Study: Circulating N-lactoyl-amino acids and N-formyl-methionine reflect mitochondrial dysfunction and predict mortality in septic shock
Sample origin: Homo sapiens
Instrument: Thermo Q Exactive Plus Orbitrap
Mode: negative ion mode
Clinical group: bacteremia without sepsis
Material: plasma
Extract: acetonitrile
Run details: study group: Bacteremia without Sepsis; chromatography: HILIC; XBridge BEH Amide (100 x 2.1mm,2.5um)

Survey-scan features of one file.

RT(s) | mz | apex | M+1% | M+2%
277 | 437.993 | 7.0e4 | - | -
277 | 432.002 | 5.6e4 | - | -
277 | 476.032 | 5.4e4 | - | -
277 | 298.097 | 4.9e4 | - | -
277 | 147.066 | 4.3e4 | - | -
277 | 155.046 | 3.4e4 | - | -
277 | 268.131 | 2.7e4 | - | -
277 | 215.104 | 2.4e4 | - | -
278 | 412.040 | 4.9e5 | 15 | 8
278 | 539.139 | 4.7e5 | 27 | 7
278 | 113.036 | 4.0e5 | - | -
278 | 437.035 | 1.7e5 | - | -
278 | 430.005 | 1.4e5 | - | -
278 | 368.050 | 1.4e5 | - | -
278 | 410.060 | 1.4e5 | - | -
278 | 316.052 | 1.3e5 | - | -
278 | 156.053 | 1.3e5 | - | -
278 | 319.021 | 1.1e5 | - | -
278 | 244.032 | 1.1e5 | - | -
278 | 212.002 | 1.0e5 | - | -
278 | 811.047 | 9.7e4 | 46 | -
278 | 789.065 | 8.2e4 | - | -
278 | 529.119 | 7.9e4 | - | -
278 | 286.079 | 7.6e4 | - | -
278 | 431.985 | 7.0e4 | - | -
278 | 282.997 | 6.4e4 | - | -
278 | 124.023 | 6.4e4 | - | -
278 | 393.045 | 5.6e4 | - | -
278 | 187.109 | 5.6e4 | - | -
278 | 195.035 | 5.4e4 | - | -
278 | 110.007 | 4.7e4 | - | -
278 | 168.013 | 4.4e4 | - | -
278 | 366.033 | 4.2e4 | - | -
278 | 163.009 | 4.1e4 | - | -
278 | 337.089 | 3.5e4 | - | -
278 | 449.949 | 3.5e4 | - | -
278 | 123.997 | 3.2e4 | - | -
278 | 145.051 | 3.1e4 | - | -
278 | 497.129 | 3.0e4 | - | -
278 | 153.997 | 2.7e4 | - | -
278 | 98.007 | 2.5e4 | - | -
280 | 94.981 | 4.0e5 | - | -
280 | 283.030 | 3.0e5 | - | -
280 | 511.108 | 1.6e5 | - | -
280 | 332.145 | 1.6e5 | - | -
280 | 326.125 | 1.5e5 | - | -
280 | 102.056 | 1.4e5 | - | -
280 | 145.062 | 1.2e5 | - | -
280 | 296.099 | 1.2e5 | - | -
280 | 178.072 | 1.1e5 | - | -
280 | 282.034 | 7.8e4 | - | -
280 | 141.067 | 7.5e4 | - | -
280 | 202.109 | 6.8e4 | - | -
280 | 217.120 | 6.8e4 | - | -
280 | 76.970 | 6.2e4 | - | -
280 | 196.994 | 6.2e4 | - | -
280 | 282.083 | 6.1e4 | - | -
280 | 159.078 | 4.7e4 | - | -
280 | 555.072 | 4.2e4 | - | -
280 | 325.077 | 3.8e4 | - | -
280 | 372.021 | 3.7e4 | - | -
280 | 118.051 | 3.7e4 | - | -
280 | 128.010 | 3.4e4 | - | -
280 | 144.976 | 3.3e4 | - | -
280 | 140.994 | 3.3e4 | - | -
280 | 173.082 | 3.0e4 | - | -
280 | 101.036 | 2.9e4 | - | -
280 | 156.005 | 2.6e4 | - | -
281 | 99.007 | 4.2e5 | - | -
281 | 334.127 | 3.0e5 | - | -
281 | 198.114 | 1.7e5 | - | -
281 | 182.989 | 6.7e4 | - | -
281 | 299.099 | 5.0e4 | - | -
281 | 192.088 | 5.0e4 | - | -
281 | 324.094 | 4.9e4 | - | -
281 | 142.996 | 4.3e4 | - | -
281 | 344.135 | 3.9e4 | - | -
282 | 209.057 | 5.0e4 | - | -
282 | 213.114 | 4.2e4 | - | -
282 | 209.067 | 4.0e4 | - | -
283 | 204.014 | 6.6e5 | - | -
283 | 286.017 | 1.6e5 | - | -
283 | 266.015 | 1.5e5 | - | -
283 | 599.051 | 9.4e4 | - | -
283 | 368.020 | 8.8e4 | - | -
283 | 173.093 | 5.6e4 | - | -
284 | 244.007 | 1.4e5 | - | -
284 | 577.068 | 1.3e5 | 36 | -
284 | 226.058 | 1.1e5 | - | -
284 | 504.133 | 8.8e4 | - | -
284 | 283.078 | 8.6e4 | - | -
284 | 142.087 | 7.9e4 | - | -
284 | 225.996 | 5.9e4 | - | -
284 | 490.073 | 4.4e4 | - | -
284 | 198.001 | 4.4e4 | - | -
284 | 782.089 | 4.0e4 | - | -
284 | 261.973 | 3.6e4 | - | -
284 | 108.021 | 3.1e4 | - | -
284 | 336.658 | 2.5e4 | - | -
286 | 182.039 | 6.9e5 | - | -
286 | 182.023 | 6.3e5 | - | -
286 | 311.666 | 5.1e5 | 40 | -
286 | 222.135 | 4.1e5 | 8 | -
286 | 182.020 | 1.8e5 | - | -
286 | 403.122 | 1.6e5 | - | -
286 | 171.041 | 1.5e5 | - | -
286 | 267.010 | 1.3e5 | - | -
286 | 624.340 | 1.2e5 | - | -
286 | 182.047 | 9.5e4 | - | -
286 | 182.060 | 9.3e4 | - | -
286 | 125.900 | 6.2e4 | - | -
286 | 278.044 | 5.7e4 | - | -
286 | 158.939 | 4.5e4 | - | -
286 | 183.379 | 4.1e4 | - | -
286 | 201.113 | 3.9e4 | - | -
286 | 294.993 | 3.4e4 | - | -
286 | 867.177 | 3.3e4 | - | -
286 | 236.953 | 2.9e4 | - | -
286 | 674.078 | 2.5e4 | - | -
287 | 365.071 | 6.9e5 | 10 | -
287 | 262.070 | 5.4e5 | 16 | -
287 | 468.171 | 4.9e5 | 19 | -
287 | 113.024 | 4.3e5 | - | -
287 | 112.015 | 2.7e5 | - | -
287 | 214.102 | 2.7e5 | - | -
287 | 403.027 | 2.6e5 | 11 | -
287 | 122.000 | 2.3e5 | - | -
287 | 383.123 | 2.2e5 | 21 | -
287 | 673.192 | 1.5e5 | - | -
287 | 163.040 | 1.3e5 | - | -
287 | 322.065 | 1.3e5 | - | -
287 | 166.003 | 1.1e5 | - | -
287 | 238.025 | 1.0e5 | - | -
287 | 588.145 | 8.4e4 | - | -
287 | 795.131 | 7.4e4 | - | -
287 | 405.105 | 7.2e4 | - | -
287 | 119.050 | 7.2e4 | - | -
287 | 181.064 | 6.7e4 | - | -
287 | 813.070 | 5.9e4 | - | -
287 | 93.035 | 5.6e4 | - | -
287 | 171.103 | 4.8e4 | - | -
287 | 208.062 | 4.3e4 | - | -
287 | 166.013 | 2.9e4 | - | -
287 | 247.020 | 2.7e4 | - | -
288 | 360.131 | 6.0e5 | 17 | -
288 | 111.031 | 3.0e5 | - | -
288 | 590.110 | 3.0e5 | 27 | -
288 | 797.096 | 2.3e5 | 28 | -
288 | 140.023 | 2.2e5 | - | -
288 | 608.049 | 1.9e5 | 18 | -
288 | 202.049 | 1.3e5 | - | -
288 | 401.062 | 1.0e5 | - | -
288 | 281.958 | 9.8e4 | - | -
288 | 407.070 | 7.5e4 | - | -
288 | 299.968 | 7.3e4 | - | -
288 | 284.052 | 7.0e4 | - | -
288 | 236.002 | 6.5e4 | - | -
288 | 379.069 | 5.1e4 | - | -
288 | 124.040 | 4.4e4 | - | -
288 | 88.988 | 4.1e4 | - | -
288 | 280.084 | 4.0e4 | - | -
288 | 233.155 | 3.3e4 | - | -
288 | 366.055 | 2.9e4 | - | -
288 | 97.018 | 2.8e4 | - | -
288 | 97.030 | 2.5e4 | - | -
288 | 307.085 | 2.3e4 | - | -
289 | 264.035 | 6.1e5 | 7 | -
289 | 239.991 | 3.3e5 | - | -
289 | 469.057 | 1.6e5 | - | -
289 | 409.035 | 1.4e5 | - | -
289 | 445.012 | 1.3e5 | - | -
289 | 467.091 | 1.1e5 | - | -
289 | 241.988 | 9.5e4 | - | -
289 | 171.066 | 7.0e4 | - | -
289 | 200.986 | 6.1e4 | - | -
289 | 361.008 | 6.0e4 | - | -
289 | 157.087 | 5.6e4 | - | -
289 | 447.009 | 5.1e4 | - | -
289 | 362.096 | 3.9e4 | - | -
290 | 194.906 | 1.9e5 | - | -
290 | 531.110 | 1.8e5 | - | -
290 | 221.951 | 1.5e5 | - | -
290 | 404.991 | 1.1e5 | - | -
290 | 426.973 | 9.4e4 | - | -
290 | 346.038 | 8.6e4 | - | -
290 | 344.073 | 8.3e4 | - | -
290 | 122.025 | 5.6e4 | - | -
290 | 156.001 | 5.3e4 | - | -
290 | 112.937 | 5.0e4 | - | -
290 | 428.041 | 4.7e4 | - | -
290 | 118.927 | 4.1e4 | - | -
290 | 220.887 | 2.9e4 | - | -
291 | 103.040 | 6.3e5 | - | -
291 | 296.135 | 4.3e5 | - | -
291 | 134.028 | 3.5e5 | - | -
291 | 339.092 | 3.3e5 | - | -
291 | 534.050 | 2.3e5 | - | -
291 | 333.057 | 2.1e5 | - | -
291 | 132.868 | 1.7e5 | - | -
291 | 473.085 | 1.7e5 | - | -
